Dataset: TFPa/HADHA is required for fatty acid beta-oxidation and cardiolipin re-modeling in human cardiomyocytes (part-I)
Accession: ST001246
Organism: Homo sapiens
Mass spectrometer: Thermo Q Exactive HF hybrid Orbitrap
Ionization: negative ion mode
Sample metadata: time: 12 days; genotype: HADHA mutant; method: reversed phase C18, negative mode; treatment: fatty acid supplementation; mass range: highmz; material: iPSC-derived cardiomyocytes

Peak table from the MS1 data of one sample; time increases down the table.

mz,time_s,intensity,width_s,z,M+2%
1881.919,277,2.4e4,4,-,-
1780.416,277,2.2e4,3,-,-
1788.414,277,2.1e4,2,-,-
1892.917,277,2.0e4,2,-,-
1849.918,277,1.3e5,4,-,-
1836.409,277,9.5e4,4,1,-
1805.407,277,6.0e4,4,1,30
1831.411,277,5.7e4,4,-,-
1857.927,277,5.5e4,4,1,-
1398.048,277,4.4e4,3,-,-
1819.417,277,4.4e4,4,-,-
1595.168,277,3.9e4,4,-,-
1819.908,277,3.8e4,5,1,-
1874.420,277,2.0e4,2,-,-
1713.366,277,1.7e4,3,2,-
1829.913,278,1.1e5,3,-,-
1454.146,278,8.6e4,4,1,-
1838.926,278,4.2e4,1,-,-
1777.891,278,2.5e4,3,2,-
1895.426,278,1.8e4,2,-,-
1829.412,278,1.0e5,3,1,-
1803.915,278,9.6e4,4,1,-
1843.919,278,9.2e4,4,-,-
1594.160,278,7.2e4,4,-,-
1856.927,278,6.4e4,4,2,-
1463.931,278,6.1e4,4,1,-
1404.128,278,5.7e4,5,-,-
1457.143,278,5.1e4,3,2,-
1390.115,278,4.8e4,3,1,48
1787.915,278,3.5e4,4,-,-
1397.048,278,3.4e4,3,-,-
1871.410,278,3.0e4,5,2,-
1623.140,278,2.8e4,3,-,-
1450.634,278,2.6e4,3,-,-
1452.624,278,2.6e4,4,-,-
1463.871,278,2.0e4,3,2,-
1466.628,278,3.4e4,3,-,-
1827.902,278,3.2e4,5,-,-
1417.068,278,2.0e4,1,-,-
1399.049,278,1.9e4,4,-,-
